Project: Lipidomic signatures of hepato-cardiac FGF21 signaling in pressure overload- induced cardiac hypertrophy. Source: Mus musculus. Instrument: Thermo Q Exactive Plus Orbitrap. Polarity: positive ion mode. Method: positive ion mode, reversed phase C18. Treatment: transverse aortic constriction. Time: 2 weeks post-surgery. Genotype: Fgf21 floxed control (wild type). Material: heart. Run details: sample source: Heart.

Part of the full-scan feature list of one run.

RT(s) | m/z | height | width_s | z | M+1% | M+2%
309 | 918.6058 | 2.0e5 | 6 | 1 | 46 | -
309 | 960.6522 | 1.1e5 | 6 | 1 | 52 | -
309 | 848.5927 | 1.0e5 | 9 | 1 | 48 | -
309 | 859.5325 | 9.6e5 | 6 | 1 | 48 | 13
309 | 705.5256 | 4.8e5 | 14 | 1 | 21 | -
309 | 728.5222 | 4.0e5 | 8 | 1 | 42 | -
309 | 904.5901 | 2.9e5 | 6 | 1 | 53 | -
309 | 826.5723 | 1.6e5 | 8 | 1 | 66 | -
309 | 862.5721 | 1.4e5 | 7 | 1 | 63 | -
309 | 903.4955 | 1.3e5 | 6 | 1 | 45 | -
309 | 474.2846 | 1.1e5 | 147 | - | - | -
309 | 938.6373 | 9.8e4 | 5 | 1 | 55 | -
309 | 946.6372 | 6.9e4 | 4 | - | - | -
310 | 758.4732 | 2.0e5 | 6 | 1 | 46 | -
310 | 378.2482 | 1.1e5 | 204 | - | - | -
310 | 886.5705 | 1.0e5 | 6 | 1 | 47 | -
310 | 737.5788 | 9.1e4 | 5 | - | - | -
311 | 1107.7843 | 1.1e5 | 6 | 1 | 45 | -
311 | 856.5088 | 6.9e4 | 5 | 1 | 60 | -
312 | 704.5222 | 1.2e6 | 14 | - | - | -
312 | 834.5267 | 6.0e5 | 18 | - | - | -
312 | 872.5780 | 4.8e5 | 7 | 1 | 59 | 22
312 | 554.3955 | 3.6e5 | 15 | - | - | -
312 | 776.5208 | 1.7e5 | 6 | 1 | 55 | -
312 | 907.5281 | 1.3e5 | 4 | - | - | -
312 | 812.5908 | 1.1e5 | 5 | 1 | 53 | -
313 | 776.5578 | 2.7e5 | 6 | 1 | 49 | -
313 | 623.5027 | 2.5e5 | 7 | - | - | -
313 | 195.1222 | 1.5e5 | 13 | - | - | -
314 | 738.5424 | 5.4e5 | 17 | 1 | 43 | -
314 | 888.5984 | 3.4e5 | 4 | - | - | -
314 | 852.5290 | 3.1e5 | 4 | - | - | -
314 | 812.5425 | 2.4e5 | 6 | 1 | 44 | -
314 | 798.5641 | 2.3e5 | 9 | 1 | 64 | -
314 | 933.4916 | 1.3e5 | 4 | - | - | -
314 | 715.5472 | 7.1e4 | 6 | - | - | -
315 | 645.4751 | 1.2e6 | 8 | 2 | 66 | -
315 | 846.5952 | 1.1e6 | 7 | 1 | 55 | -
315 | 1289.9433 | 2.1e5 | 5 | 1 | 87 | -
316 | 768.5514 | 1.1e6 | 9 | 1 | 48 | 9
